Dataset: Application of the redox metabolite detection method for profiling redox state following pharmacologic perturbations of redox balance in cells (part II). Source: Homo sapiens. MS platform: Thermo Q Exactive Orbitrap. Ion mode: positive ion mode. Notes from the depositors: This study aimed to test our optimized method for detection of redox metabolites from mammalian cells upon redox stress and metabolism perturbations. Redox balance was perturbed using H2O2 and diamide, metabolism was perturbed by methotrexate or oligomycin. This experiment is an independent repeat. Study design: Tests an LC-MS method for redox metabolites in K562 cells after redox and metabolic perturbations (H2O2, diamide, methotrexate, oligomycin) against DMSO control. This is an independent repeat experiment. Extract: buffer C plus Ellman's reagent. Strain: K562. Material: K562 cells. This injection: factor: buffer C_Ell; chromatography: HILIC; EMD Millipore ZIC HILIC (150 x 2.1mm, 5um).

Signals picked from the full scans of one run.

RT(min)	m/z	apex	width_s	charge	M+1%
1.74	87.623	7.0e5	26	-	-
1.74	728.556	5.9e5	23	-	-
1.74	326.304	4.5e5	13	-	-
1.74	78.615	3.9e5	19	-	-
1.74	344.315	3.4e5	8	-	-
1.74	75.388	3.0e5	9	-	-
1.74	122.096	2.5e5	13	-	-
1.77	78.174	8.2e5	21	-	-
1.77	125.000	7.4e5	17	-	-
1.77	401.340	6.1e5	15	-	-
1.77	369.350	4.1e5	8	-	-
1.77	743.541	3.8e5	19	-	-
1.77	358.367	2.8e5	8	-	-
1.81	474.008	1.1e6	8	-	-
1.81	332.206	9.4e5	11	-	-
1.81	502.040	8.2e5	11	-	-
1.81	550.386	7.8e5	13	-	-
1.81	706.586	7.3e5	17	-	-
1.81	570.354	7.1e5	11	-	-
1.81	459.992	6.4e5	11	-	-
1.81	78.173	6.2e5	21	-	-
1.81	722.594	6.1e5	15	-	-
1.81	425.009	6.0e5	8	-	-
1.81	409.178	5.8e5	11	-	-
1.81	568.338	5.5e5	11	-	-
1.81	237.195	4.9e5	82	-	-
1.81	395.291	4.1e5	11	-	-
1.81	360.179	3.7e5	8	-	-
1.81	526.312	3.5e5	8	-	-
1.81	494.359	3.2e5	8	-	-
1.81	372.065	2.3e5	11	-	-
1.85	785.648	1.1e6	34	-	-
1.85	466.328	7.8e5	15	-	-
1.85	345.273	7.0e5	11	-	-
1.85	456.052	6.8e5	8	-	-
1.85	316.320	6.8e5	21	-	-
1.85	508.375	6.4e5	17	1	32
1.85	330.336	5.8e5	15	-	-
1.85	544.338	4.9e5	13	-	-
1.85	342.299	4.7e5	11	-	-
1.85	510.391	4.5e5	8	-	-
1.85	550.349	4.2e5	13	-	-
1.85	78.285	3.6e5	25	-	-
1.85	138.102	3.3e5	8	-	-
1.85	237.184	2.3e5	8	-	-
1.88	760.638	8.8e5	8	-	-
1.88	209.153	6.6e5	11	-	-
1.88	339.263	5.9e5	13	-	-
1.88	787.661	5.7e5	8	-	-
1.88	510.354	4.8e5	17	-	-
1.88	152.047	3.5e5	17	-	-
1.92	228.195	1.0e6	23	-	-
1.92	480.344	9.4e5	17	-	-
1.92	814.684	7.9e5	47	-	-
1.92	643.223	7.4e5	13	-	-
1.92	454.291	6.2e5	19	-	-
1.92	163.075	4.9e5	11	-	-
1.92	331.001	2.5e5	11	-	-
1.92	308.205	1.2e5	6	-	-
1.95	264.180	6.2e5	8	-	-
1.95	464.282	5.7e5	8	-	-
1.95	236.149	5.3e5	8	-	-
1.95	434.338	4.3e5	13	-	-
1.95	220.133	4.1e5	13	-	-
1.95	88.076	3.8e5	137	-	-
1.99	494.140	9.9e5	11	-	-
1.99	91.052	9.9e5	11	-	-
1.99	520.336	6.0e5	19	-	-
1.99	177.067	5.3e5	8	-	-
1.99	422.173	3.6e5	11	-	-
1.99	518.320	3.5e5	11	-	-
1.99	211.096	3.5e5	8	-	-
1.99	87.735	2.7e5	8	-	-
2.02	476.305	1.0e6	11	-	-
2.02	438.168	5.6e5	8	-	-
2.02	83.775	5.6e5	8	-	-
2.02	161.040	5.2e5	11	-	-
2.02	95.040	4.8e5	11	-	-
2.02	160.096	4.3e5	8	-	-
2.06	669.203	1.1e6	15	-	-
2.06	468.307	8.3e5	17	-	-
2.06	414.299	6.7e5	9	-	-
2.06	495.378	5.9e5	11	-	-
2.06	371.326	5.8e5	19	-	-
2.06	347.036	5.1e5	9	-	-
2.06	483.363	3.8e5	11	-	-
2.06	798.596	3.6e5	11	-	-
2.06	664.525	3.2e5	11	-	-
2.06	798.537	3.2e5	65	-	-
2.06	185.164	3.2e5	103	-	-
2.06	120.080	2.9e5	9	-	-
2.09	432.279	1.0e6	11	-	-
2.09	432.309	8.1e5	13	-	-
2.09	226.179	8.1e5	9	-	-
2.09	450.320	6.6e5	11	-	-
2.09	244.190	6.5e5	9	-	-
2.09	274.273	6.2e5	17	-	-
2.09	702.537	4.6e5	45	-	-
2.09	740.519	4.2e5	15	-	-
2.09	686.228	4.0e5	13	-	-
2.09	87.623	3.0e5	9	-	-
2.09	722.508	2.9e5	19	-	-
2.09	116.107	2.6e5	107	-	-
2.09	776.576	2.5e5	9	-	-
2.09	308.169	2.3e5	9	-	-
2.09	790.567	2.2e5	13	-	-
2.13	138.102	3.9e5	58	-	-
2.13	144.138	3.8e5	52	-	-
2.13	794.565	3.4e5	15	-	-
2.13	706.585	2.9e5	17	-	-
2.13	764.519	2.7e5	11	-	-
2.13	75.093	1.7e5	67	-	-
2.16	164.074	4.0e5	9	-	-
2.16	315.263	3.7e5	11	-	-
2.16	194.084	2.5e5	24	-	-
2.16	770.565	2.1e5	19	-	-
2.16	759.631	1.9e5	26	-	-
2.16	691.508	1.6e5	9	-	-
2.16	87.734	1.1e5	19	-	-
2.20	219.112	5.0e5	11	-	-
2.20	516.008	4.8e5	9	-	-
2.20	123.091	3.0e5	9	-	-
2.20	817.646	2.5e5	26	-	-
2.20	87.623	2.3e5	9	-	-
2.20	619.161	1.9e5	30	-	-
2.24	601.268	9.9e5	11	-	-
2.24	256.175	9.6e5	6	-	-
2.24	222.031	8.3e5	6	-	-
2.24	196.096	6.7e5	11	-	-
2.24	202.086	5.5e5	9	-	-
2.24	374.170	4.0e5	9	-	-
2.24	396.158	2.8e5	11	-	-
2.24	755.537	1.9e5	43	-	-
2.27	454.109	6.0e5	15	1	25
2.27	279.158	2.4e5	120	-	-
2.27	419.228	2.0e5	9	-	-
2.27	136.075	1.9e5	9	-	-
2.27	533.100	1.6e5	9	-	-
2.27	166.050	1.4e5	9	-	-
2.27	841.647	1.3e5	30	-	-
2.27	145.076	1.1e5	9	-	-
2.31	274.200	1.7e5	13	-	-
2.31	158.117	1.4e5	30	-	-
2.31	796.579	1.3e5	26	-	-
2.31	300.289	8.6e4	11	-	-
2.31	369.351	8.5e4	13	-	-
2.31	802.626	8.4e4	11	-	-
2.31	78.615	6.4e4	9	-	-
2.34	212.149	3.2e5	13	-	-
2.34	239.065	1.9e5	15	-	-
2.34	204.123	1.7e5	22	-	-
2.34	760.674	1.7e5	15	-	-
2.34	824.554	1.3e5	26	-	-
2.34	123.040	6.5e4	9	-	-
2.38	177.112	1.8e5	13	-	-
2.38	144.047	1.6e5	9	-	-
2.38	132.102	1.3e5	22	-	-
2.38	100.075	1.2e5	43	-	-
2.38	737.578	1.1e5	13	-	-
2.38	133.086	9.2e4	9	-	-
2.38	799.666	9.0e4	15	-	-
2.42	308.069	3.8e5	18	-	-
2.42	227.175	2.2e5	28	-	-
2.42	159.149	1.9e5	95	-	-
2.42	761.643	1.9e5	15	-	-
2.42	87.623	1.7e5	22	-	-
2.42	154.044	1.7e5	109	-	-
2.42	119.085	1.4e5	109	-	-
2.42	211.180	1.4e5	41	-	-
2.42	82.955	1.4e5	22	-	-
2.42	136.021	1.4e5	37	-	-
2.42	728.518	1.3e5	32	-	-
2.42	743.575	1.3e5	15	-	-
2.42	742.535	1.2e5	17	-	-
2.42	183.149	1.0e5	15	-	-
2.42	241.154	9.0e4	26	-	-
2.42	308.206	6.4e4	6	-	-
2.45	332.330	9.8e5	65	1	28
2.45	267.144	3.3e5	17	-	-
2.45	178.086	1.8e5	17	-	-
2.45	191.164	1.8e5	92	-	-
2.45	169.133	1.4e5	11	-	-
2.45	537.166	1.3e5	19	-	-
2.45	214.107	1.3e5	15	-	-
2.45	664.460	1.2e5	26	-	-
2.45	460.268	9.3e4	19	-	-
2.49	127.039	8.5e5	11	-	-
2.49	167.081	2.2e5	9	-	-
2.49	321.183	1.8e5	9	-	-
2.49	462.145	1.3e5	78	-	-
2.49	205.086	8.7e4	22	-	-
2.52	197.080	3.3e5	13	-	-
2.52	125.107	1.2e5	17	-	-
2.52	216.123	8.2e4	9	-	-
2.56	277.198	3.3e5	124	-	-
2.56	799.541	1.5e5	41	-	-
2.56	138.066	9.4e4	9	-	-
2.56	182.165	9.2e4	13	-	-
2.56	513.356	8.6e4	15	-	-
2.56	138.091	8.5e4	9	-	-
2.56	312.325	8.0e4	22	-	-
2.60	360.361	3.6e5	67	1	34
2.60	125.071	2.8e5	15	-	-
2.60	179.081	2.4e5	19	-	-
2.60	725.555	2.2e5	37	-	-
2.60	568.991	1.5e5	17	-	-
2.60	120.081	1.3e5	9	-	-
2.60	288.154	1.0e5	13	-	-
2.60	208.096	1.0e5	17	-	-
2.60	270.315	8.3e4	11	-	-
2.60	74.113	7.9e4	26	-	-
2.60	684.201	6.7e4	9	-	-
2.63	515.168	6.2e5	35	1	27
2.63	145.170	1.6e5	47	-	-
2.63	91.054	1.5e5	24	-	-
2.63	304.247	9.9e4	13	-	-
2.63	444.331	9.5e4	13	-	-
2.67	196.154	6.8e5	13	-	-
2.67	89.060	3.7e5	13	-	-
2.67	409.182	2.5e5	50	-	-
2.67	76.039	1.8e5	15	-	-
2.67	74.094	1.5e5	11	-	-
2.67	87.623	1.4e5	24	-	-
2.67	133.086	1.1e5	13	-	-
2.67	794.564	1.0e5	19	-	-
2.70	260.185	6.0e5	19	1	16
2.70	170.044	4.8e5	17	-	-
2.70	431.035	4.2e5	30	-	-
2.70	158.154	3.0e5	118	-	-
2.70	251.123	3.0e5	19	-	-
2.70	171.138	1.7e5	43	-	-
2.70	476.393	1.2e5	71	-	-
2.70	402.357	1.2e5	37	-	-
2.70	84.510	8.9e4	13	-	-
2.70	368.163	7.9e4	13	-	-
2.70	415.210	7.8e4	17	-	-
2.70	800.650	7.7e4	9	-	-
2.70	758.219	7.2e4	9	-	-
2.70	709.546	6.6e4	11	-	-
2.70	149.117	5.8e4	13	-	-
2.74	206.138	4.4e5	13	-	-
2.74	211.107	2.6e5	13	-	-
2.74	188.055	2.2e5	19	-	-
2.74	129.138	2.0e5	63	-	-
2.74	217.107	1.3e5	22	-	-
2.74	722.507	7.7e4	9	-	-
2.74	203.183	6.4e4	17	-	-
2.74	222.079	5.6e4	11	-	-
2.78	296.098	2.5e5	13	-	-
2.78	244.263	2.1e5	54	-	-
2.78	280.174	1.9e5	24	-	-
2.78	509.184	1.8e5	13	-	-
2.78	560.469	1.5e5	86	-	-
2.78	313.175	1.4e5	26	-	-
2.78	181.108	1.2e5	9	-	-
2.78	183.078	1.2e5	35	-	-
2.78	369.350	1.1e5	19	-	-
2.78	74.060	9.9e4	28	-	-
2.78	182.165	9.7e4	11	-	-
2.78	183.149	8.8e4	13	-	-
2.78	142.122	8.2e4	26	-	-
2.78	632.169	7.6e4	15	-	-
2.78	749.616	7.4e4	9	-	-
2.78	123.040	7.1e4	11	-	-
2.78	212.143	5.7e4	11	-	-
2.81	175.119	3.1e5	13	-	-
2.81	402.176	3.0e5	26	-	-
2.81	86.060	2.3e5	13	-	-
2.81	169.097	1.9e5	11	-	-
2.81	158.165	1.5e5	75	-	-
2.81	532.438	1.1e5	32	-	-
2.81	120.055	7.9e4	17	-	-
2.81	219.195	6.5e4	13	-	-
2.85	178.122	3.7e5	73	-	-
2.85	314.180	1.7e5	22	-	-
2.85	187.060	1.2e5	13	-	-
2.85	137.071	1.2e5	15	-	-
2.85	159.117	1.1e5	26	-	-
2.85	308.952	1.1e5	28	-	-
2.85	111.092	1.0e5	65	-	-
2.85	119.089	9.0e4	15	-	-
2.85	186.196	8.8e4	17	-	-
2.85	488.300	8.7e4	15	-	-
2.85	305.302	8.4e4	13	-	-
2.85	689.557	6.9e4	9	-	-
2.88	374.062	2.0e5	75	-	-
2.88	118.065	1.3e5	15	-	-
2.88	514.930	1.2e5	22	-	-
2.88	576.409	1.1e5	32	-	-
2.88	212.055	1.0e5	13	-	-
2.88	128.953	9.8e4	22	-	-
2.88	284.934	9.3e4	28	-	-
2.88	513.356	8.1e4	11	-	-
2.88	242.284	7.9e4	15	-	-
2.88	206.066	6.9e4	11	-	-
2.92	125.036	1.5e5	103	-	-
2.92	767.537	8.8e4	11	-	-
2.96	180.065	8.5e5	15	-	-
2.96	155.081	7.8e5	17	-	-
2.96	174.055	7.4e5	13	1	12
2.96	268.960	6.6e5	35	-	-
2.96	79.017	5.0e5	9	-	-
2.96	83.060	4.6e5	11	-	-
2.96	105.033	3.7e5	15	-	-
2.96	192.069	3.5e5	17	-	-
2.96	144.065	2.9e5	22	-	-
2.96	330.165	2.5e5	19	-	-
2.96	275.105	2.1e5	24	-	-
2.96	224.029	1.8e5	11	-	-
2.96	212.212	1.7e5	41	-	-
2.96	372.065	1.7e5	90	-	-
2.96	85.028	1.6e5	9	-	-
2.96	72.081	1.5e5	99	-	-
2.96	399.249	1.4e5	47	-	-
2.96	438.378	1.3e5	47	-	-
2.96	488.357	1.2e5	71	-	-
2.96	102.055	1.2e5	17	-	-
2.96	251.185	1.1e5	43	-	-
2.96	240.180	1.1e5	11	-	-
2.96	265.118	1.0e5	17	-	-
2.96	708.510	9.7e4	24	-	-
2.96	252.997	8.2e4	9	-	-
2.96	289.248	7.3e4	11	-	-
2.99	339.263	8.8e5	101	1	25
2.99	425.137	7.3e5	30	1	20
2.99	210.196	6.1e5	103	1	18
2.99	234.076	5.9e5	52	-	-
2.99	152.047	5.4e5	114	-	-
2.99	199.180	4.9e5	131	-	-
2.99	304.299	4.3e5	41	-	-
2.99	448.362	3.2e5	90	-	-
2.99	123.050	3.1e5	6	-	-
2.99	431.383	3.0e5	92	-	-
2.99	272.185	2.5e5	15	-	-
2.99	250.050	2.0e5	32	-	-
2.99	115.123	1.7e5	65	-	-
2.99	383.399	1.4e5	15	-	-
2.99	132.102	1.4e5	60	-	-
2.99	459.414	1.3e5	15	-	-
2.99	755.536	1.2e5	15	-	-
2.99	147.168	1.2e5	41	-	-
2.99	312.227	1.2e5	45	-	-
2.99	158.096	1.1e5	39	-	-
2.99	90.091	1.1e5	13	-	-
2.99	416.354	9.2e4	9	-	-
2.99	633.175	7.1e4	9	-	-
2.99	285.180	6.0e4	9	-	-
3.03	129.075	6.6e5	11	-	-
3.03	190.050	6.1e5	15	-	-
3.03	124.052	4.4e5	11	-	-
3.03	428.274	2.8e5	101	-	-
3.03	215.139	2.5e5	15	-	-
3.03	120.048	2.4e5	9	-	-
3.03	433.330	2.0e5	95	-	-
3.03	187.096	2.0e5	13	-	-
3.03	100.112	1.9e5	35	-	-
3.03	358.232	1.8e5	86	-	-
3.03	219.174	1.5e5	116	-	-
3.03	490.109	1.4e5	15	-	-
3.03	208.169	1.2e5	58	-	-
3.03	166.086	1.1e5	13	-	-
3.03	102.091	9.7e4	17	-	-
3.03	328.010	8.1e4	24	-	-
3.06	246.164	1.0e6	9	1	27
3.06	263.095	7.8e5	15	-	-
3.06	79.025	3.4e5	11	-	-
3.06	85.028	2.6e5	11	-	-
3.06	246.152	2.5e5	15	-	-
3.06	228.232	2.2e5	86	-	-
3.06	247.107	1.6e5	13	-	-
3.06	750.539	1.2e5	13	-	-
3.06	766.534	1.1e5	9	-	-
3.06	203.139	1.0e5	22	-	-
3.06	103.131	9.8e4	22	-	-
3.06	149.117	9.0e4	9	-	-
3.06	281.294	8.0e4	30	-	-
3.10	170.092	3.8e5	15	-	-
3.10	150.058	1.1e5	17	-	-
3.10	300.201	8.5e4	19	-	-
3.10	160.097	8.0e4	9	-	-
3.10	415.211	6.8e4	11	-	-
3.14	399.026	4.0e5	13	1	18
3.14	252.108	4.0e5	17	-	-
3.14	179.103	2.2e5	13	-	-
3.14	412.153	1.9e5	15	-	-
3.14	367.095	1.8e5	17	-	-
3.14	103.955	1.7e5	17	-	-
3.14	576.410	1.2e5	30	-	-
3.14	121.966	9.9e4	13	-	-
3.14	119.089	9.7e4	26	-	-
3.14	81.394	9.3e4	30	-	-
3.14	399.346	9.3e4	13	-	-
3.14	415.041	9.2e4	11	-	-
3.14	90.091	8.8e4	15	-	-
3.14	264.099	8.8e4	11	-	-
3.14	679.508	6.9e4	13	-	-
3.14	730.569	6.5e4	13	-	-
3.14	170.117	6.4e4	11	-	-
3.17	377.044	2.9e5	13	-	-
3.17	400.120	2.8e5	15	1	23
